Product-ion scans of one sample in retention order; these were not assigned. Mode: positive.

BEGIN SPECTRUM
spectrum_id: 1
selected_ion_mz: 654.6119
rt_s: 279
|M/Z|Rel. Int.|
|:---|:---|
|119.051|97|
|120.080|213|
|127.085|134|
|129.102|1000|
|136.076|456|
|139.083|100|
|155.080|393|
|157.095|110|
|165.055|149|
|169.134|239|
|182.081|167|
|183.151|121|
|197.127|213|
|199.105|148|
|217.133|189|
|226.118|242|
|226.149|121|
|227.102|497|
|230.149|160|
|231.149|105|
|239.101|191|
|242.186|460|
|245.127|131|
|258.150|119|
|304.164|396|
|305.168|97|
|311.206|124|
|336.153|717|
|337.156|285|
|339.202|232|
|340.202|147|
|374.168|168|
|389.252|336|
|390.256|167|
|467.300|140|
|548.351|177|
END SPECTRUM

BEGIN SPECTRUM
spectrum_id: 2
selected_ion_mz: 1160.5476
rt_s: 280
|M/Z|Rel. Int.|
|:---|:---|
|129.103|182|
|144.064|240|
|155.082|159|
|199.103|157|
|226.117|169|
|227.103|155|
|230.147|137|
|241.077|125|
|274.122|125|
|313.170|220|
|324.209|123|
|330.164|164|
|359.132|137|
|383.195|242|
|387.184|130|
|413.178|154|
|415.175|140|
|487.785|125|
|496.256|171|
|504.181|125|
|514.283|1000|
|515.288|265|
|539.279|125|
|544.251|206|
|565.345|161|
|568.297|157|
|612.318|133|
|615.332|292|
|622.031|203|
|629.254|209|
|658.320|128|
|697.345|128|
|835.892|142|
|914.424|154|
|931.155|133|
|1045.380|135|
END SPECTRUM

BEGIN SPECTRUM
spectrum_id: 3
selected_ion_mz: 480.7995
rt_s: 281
|M/Z|Rel. Int.|
|:---|:---|
|102.067|122|
|104.053|124|
|112.091|220|
|120.079|228|
|129.104|286|
|131.069|149|
|133.086|1000|
|134.087|128|
|142.069|149|
|142.105|121|
|144.074|269|
|155.098|247|
|170.861|128|
|177.110|459|
|187.021|119|
|188.105|149|
|201.126|171|
|213.089|119|
|221.133|213|
|278.188|128|
|282.191|119|
|284.161|141|
|289.760|132|
|301.155|119|
|302.948|126|
|307.124|119|
|327.679|119|
|331.175|222|
|332.134|121|
|332.228|122|
|349.196|139|
|356.139|119|
|357.217|122|
|412.508|122|
|472.217|126|
|479.241|156|
END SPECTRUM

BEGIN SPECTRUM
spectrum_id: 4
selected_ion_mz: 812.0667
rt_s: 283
|M/Z|Rel. Int.|
|:---|:---|
|120.081|176|
|129.064|105|
|129.101|1000|
|130.104|230|
|136.075|104|
|155.080|198|
|169.097|111|
|183.148|112|
|185.090|119|
|187.070|140|
|199.109|432|
|204.094|98|
|215.135|109|
|224.101|100|
|226.118|149|
|227.102|667|
|228.136|115|
|228.171|153|
|230.075|105|
|230.150|190|
|240.134|117|
|242.112|119|
|297.152|97|
|355.162|147|
|381.175|106|
|398.164|98|
|423.161|98|
|430.191|156|
|461.148|100|
|487.230|172|
|498.275|111|
|547.283|138|
|565.299|107|
|574.224|137|
|622.028|128|
|646.350|111|
END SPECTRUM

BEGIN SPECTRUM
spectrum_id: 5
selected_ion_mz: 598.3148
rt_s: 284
|M/Z|Rel. Int.|
|:---|:---|
|102.058|195|
|110.073|239|
|115.084|164|
|119.046|247|
|120.080|195|
|129.101|423|
|136.075|1000|
|152.055|191|
|153.103|198|
|155.081|387|
|159.090|476|
|171.148|812|
|172.152|274|
|183.112|196|
|187.106|188|
|191.083|174|
|199.144|437|
|209.093|293|
|213.082|184|
|226.120|323|
|227.111|186|
|231.146|184|
|233.127|186|
|235.142|201|
|261.122|338|
|276.103|183|
|284.137|350|
|304.161|166|
|311.171|203|
|322.191|228|
|344.184|217|
|373.178|179|
|417.715|222|
|418.212|306|
|551.294|257|
|552.287|223|
END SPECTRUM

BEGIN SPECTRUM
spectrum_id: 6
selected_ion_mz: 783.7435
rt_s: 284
|M/Z|Rel. Int.|
|:---|:---|
|101.073|254|
|103.060|254|
|120.080|653|
|129.102|1000|
|132.100|220|
|136.075|393|
|143.116|287|
|155.083|403|
|159.080|331|
|167.078|229|
|169.096|306|
|169.132|247|
|186.089|229|
|197.129|416|
|199.105|335|
|201.127|214|
|213.091|272|
|226.121|480|
|227.105|460|
|228.101|218|
|230.149|482|
|242.149|216|
|243.134|382|
|250.117|322|
|258.140|210|
|261.142|206|
|277.120|233|
|319.144|206|
|329.138|227|
|369.176|297|
|381.182|224|
|436.208|206|
|487.236|391|
|586.297|208|
|612.366|293|
|740.395|212|
END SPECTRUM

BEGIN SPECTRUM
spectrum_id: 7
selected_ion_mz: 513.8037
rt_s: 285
|M/Z|Rel. Int.|
|:---|:---|
|102.067|196|
|111.074|137|
|122.062|136|
|129.102|113|
|133.085|1000|
|134.089|109|
|144.074|432|
|166.088|245|
|171.064|120|
|177.112|713|
|178.114|189|
|199.090|111|
|217.089|125|
|218.098|199|
|221.138|217|
|222.140|119|
|262.124|118|
|265.166|154|
|277.093|139|
|277.128|131|
|287.148|121|
|295.213|124|
|331.175|125|
|391.188|152|
|419.229|131|
|435.212|116|
|435.242|110|
|491.265|140|
END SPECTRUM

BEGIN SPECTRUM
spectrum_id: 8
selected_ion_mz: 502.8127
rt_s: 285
|M/Z|Rel. Int.|
|:---|:---|
|102.067|650|
|110.069|197|
|111.072|121|
|120.080|125|
|124.083|218|
|129.102|228|
|133.086|1000|
|134.090|166|
|144.074|667|
|144.102|116|
|146.092|207|
|155.082|125|
|155.102|218|
|157.060|136|
|157.129|113|
|158.099|122|
|166.091|197|
|175.096|139|
|177.112|667|
|195.128|113|
|199.126|130|
|204.131|156|
|213.084|327|
|219.121|163|
|221.138|336|
|230.919|121|
|253.173|113|
|259.118|129|
|265.172|169|
|309.190|159|
|324.903|111|
|331.175|132|
|348.955|111|
|419.222|125|
|447.109|119|
|482.278|149|
END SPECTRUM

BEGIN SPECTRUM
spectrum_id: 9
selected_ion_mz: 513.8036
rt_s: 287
|M/Z|Rel. Int.|
|:---|:---|
|110.073|317|
|112.087|341|
|117.093|351|
|122.064|336|
|130.103|332|
|133.085|793|
|136.075|586|
|141.102|490|
|144.075|1000|
|146.058|322|
|146.098|380|
|151.100|341|
|159.089|510|
|161.003|351|
|166.065|447|
|166.088|610|
|177.111|543|
|183.148|553|
|185.096|336|
|201.122|519|
|215.070|322|
|217.132|370|
|252.116|351|
|268.106|351|
|280.117|389|
|283.173|346|
|293.079|370|
|302.111|351|
|307.664|370|
|328.172|452|
|387.235|582|
|391.664|365|
|394.343|370|
|436.256|346|
|498.263|433|
|499.225|327|
END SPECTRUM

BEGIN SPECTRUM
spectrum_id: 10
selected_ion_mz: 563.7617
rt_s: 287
|M/Z|Rel. Int.|
|:---|:---|
|101.067|245|
|104.052|241|
|110.070|227|
|120.080|351|
|129.102|464|
|130.091|151|
|132.079|197|
|136.073|681|
|138.065|283|
|143.078|177|
|147.047|155|
|158.129|163|
|166.061|432|
|173.090|165|
|176.104|225|
|187.108|205|
|192.102|478|
|197.102|229|
|207.121|267|
|213.085|201|
|227.155|191|
|235.117|444|
|237.123|1000|
|238.126|203|
|245.124|157|
|265.121|311|
|270.147|157|
|343.157|193|
|375.897|151|
|381.242|171|
|382.189|311|
|400.159|387|
|421.266|163|
|497.219|207|
|511.474|153|
|531.344|159|
END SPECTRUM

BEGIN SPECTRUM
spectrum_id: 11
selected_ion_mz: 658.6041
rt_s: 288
|M/Z|Rel. Int.|
|:---|:---|
|110.075|88|
|120.079|219|
|129.102|1000|
|136.075|317|
|155.082|320|
|165.054|99|
|169.134|111|
|172.110|112|
|182.080|118|
|199.107|589|
|209.088|83|
|215.142|101|
|226.120|193|
|226.153|143|
|227.102|419|
|228.102|153|
|229.117|128|
|230.112|90|
|230.149|130|
|237.129|91|
|242.114|109|
|242.186|171|
|258.161|115|
|290.147|94|
|294.180|167|
|304.160|177|
|329.215|88|
|336.153|406|
|339.202|83|
|341.148|112|
|355.193|109|
|401.179|159|
|419.193|145|
|483.288|123|
|628.342|86|
|646.367|87|
END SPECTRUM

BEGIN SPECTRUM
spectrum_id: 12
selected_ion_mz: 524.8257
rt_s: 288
|M/Z|Rel. Int.|
|:---|:---|
|102.067|276|
|111.070|162|
|113.062|80|
|120.083|95|
|124.080|101|
|129.102|87|
|131.067|118|
|133.085|1000|
|134.088|199|
|136.073|74|
|144.076|285|
|146.093|149|
|155.098|324|
|166.088|204|
|175.100|76|
|177.112|608|
|179.122|127|
|183.147|67|
|196.117|67|
|199.121|87|
|201.128|71|
|203.099|88|
|213.085|67|
|221.137|273|
|227.106|74|
|265.168|104|
|287.153|116|
|294.156|129|
|305.153|67|
|347.165|96|
|349.177|70|
|388.206|68|
|419.219|76|
|435.217|100|
|479.240|74|
|523.274|77|
END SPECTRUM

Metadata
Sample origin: Homo sapiens
Instrument: maXis
Method: aqueous extract, maXis
Material: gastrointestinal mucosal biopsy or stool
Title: Human dataset
